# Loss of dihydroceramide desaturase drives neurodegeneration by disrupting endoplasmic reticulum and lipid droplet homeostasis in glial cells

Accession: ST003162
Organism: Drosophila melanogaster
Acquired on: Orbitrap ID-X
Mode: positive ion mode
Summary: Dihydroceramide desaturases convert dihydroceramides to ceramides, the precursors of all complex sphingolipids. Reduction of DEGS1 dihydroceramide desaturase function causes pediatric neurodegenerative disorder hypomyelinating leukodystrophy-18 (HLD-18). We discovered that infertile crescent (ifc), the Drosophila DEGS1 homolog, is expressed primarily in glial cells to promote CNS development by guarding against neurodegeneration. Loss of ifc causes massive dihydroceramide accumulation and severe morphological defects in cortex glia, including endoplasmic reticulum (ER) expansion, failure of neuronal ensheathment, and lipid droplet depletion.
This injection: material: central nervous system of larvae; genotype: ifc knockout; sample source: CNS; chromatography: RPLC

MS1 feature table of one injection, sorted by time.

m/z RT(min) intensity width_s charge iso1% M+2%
421.195 8.97 7.4e4 6 1 22 -
728.487 9.01 1.0e5 6 2 69 -
832.636 9.05 7.7e4 6 1 52 12
706.474 9.12 1.3e5 5 2 84 -
788.609 9.16 8.0e4 6 1 47 12
450.379 9.16 5.8e4 7 1 28 -
415.342 9.17 1.7e5 7 1 24 -
478.410 9.17 1.5e5 7 1 29 4
455.334 9.17 1.0e5 7 1 26 -
682.363 9.23 6.7e4 6 1 35 9
738.426 9.23 5.7e4 6 1 48 -
654.332 9.23 5.3e4 6 1 36 -
724.410 9.24 6.0e4 6 1 47 -
684.461 9.27 1.4e5 6 2 75 -
744.583 9.27 6.3e4 6 1 42 -
445.120 9.27 4.8e4 5 1 32 21
694.780 9.29 4.8e4 27 - - -
465.904 9.29 6.1e4 113 - - -
578.873 9.29 4.5e4 28 - - -
460.269 9.38 6.4e4 8 1 29 -
530.348 9.38 6.0e4 8 1 32 -
547.403 9.38 6.0e4 5 1 31 -
592.461 9.38 4.2e4 5 1 30 -
277.927 9.39 5.0e4 113 - - -
662.447 9.40 1.8e5 6 2 79 -
1306.860 9.40 5.6e4 5 1 79 36
700.557 9.44 5.2e4 6 - - -
427.829 9.44 5.1e4 75 - - -
640.936 9.53 1.4e5 6 1 10 -
640.434 9.56 1.9e5 6 1 34 -
1262.834 9.56 7.9e4 5 1 75 30
656.531 9.56 4.5e4 6 1 46 -
421.194 9.57 4.3e4 7 1 29 -
460.269 9.61 8.5e4 9 - - -
530.348 9.61 8.2e4 10 - - -
547.403 9.61 6.2e4 4 1 35 -
592.461 9.61 5.7e4 4 1 38 -
242.917 9.62 1.6e5 86 - - -
264.899 9.62 4.5e4 45 - - -
573.226 9.63 1.1e5 6 - - -
742.637 9.63 1.1e5 5 - - -
595.208 9.63 9.9e4 7 1 28 -
769.671 9.63 9.2e4 6 - - -
431.384 9.63 5.4e4 9 - - -
748.595 9.63 4.9e4 5 - - -
381.298 9.63 4.2e4 5 1 23 -
747.592 9.66 1.1e5 5 - - -
341.305 9.66 1.0e5 6 - - -
443.268 9.66 9.1e4 6 1 23 -
590.445 9.66 6.4e4 5 1 35 -
545.387 9.66 6.4e4 5 1 32 -
791.560 9.66 5.9e4 6 2 87 -
743.640 9.66 4.9e4 6 - - -
769.648 9.66 4.0e4 6 - - -
1218.808 9.68 1.0e5 6 1 71 -
619.424 9.69 4.9e4 6 - - -
618.421 9.71 1.8e5 6 2 74 -
304.888 9.72 4.4e4 84 - - -
769.547 9.72 8.0e4 4 2 109 -
654.774 9.72 4.0e4 71 - - -
462.845 9.74 7.7e4 95 - - -
282.906 9.78 4.6e4 17 - - -
614.387 9.78 4.6e4 5 1 45 -
656.434 9.79 9.5e4 6 1 40 12
747.534 9.81 1.1e5 6 2 85 -
596.408 9.84 1.8e5 6 2 61 -
456.828 9.84 4.4e4 73 - - -
1174.781 9.85 1.1e5 6 1 72 26
725.521 9.89 1.3e5 7 2 82 -
440.863 9.93 1.9e5 88 1 3 -
704.009 9.94 1.2e5 5 2 49 -
448.291 9.94 5.4e4 4 - - -
590.445 9.94 4.5e4 3 1 29 -
530.348 9.94 5.4e4 4 1 40 -
703.508 9.96 1.5e5 5 - - -
534.436 9.96 4.0e4 3 1 35 -
787.682 9.96 7.5e4 3 - - -
404.373 9.96 5.8e4 13 - - -
769.671 9.97 8.9e4 3 - - -
783.663 9.98 1.1e5 11 1 53 -
511.361 9.98 8.4e4 5 1 31 -
574.897 9.98 5.1e4 5 - - -
801.674 9.98 4.0e4 3 1 50 -
528.899 10.01 2.5e5 8 1 4 4
761.650 10.01 2.3e5 8 1 22 6
763.566 10.01 1.4e5 8 1 49 -
924.790 10.01 1.4e5 10 - - -
802.580 10.01 1.3e5 8 - - -
1130.755 10.01 1.3e5 6 1 82 33
764.606 10.01 1.3e5 8 - - -
759.650 10.01 1.2e5 8 - - -
574.230 10.01 9.5e4 9 - - -
408.893 10.01 9.4e4 7 - - -
574.395 10.01 7.7e4 6 1 30 -
880.827 10.01 6.5e4 6 - - -
1100.753 10.01 6.3e4 10 - - -
737.601 10.01 5.6e4 4 - - -
1078.772 10.01 5.5e4 6 - - -
788.661 10.01 4.7e4 8 1 39 -
450.940 10.01 4.6e4 8 - - -
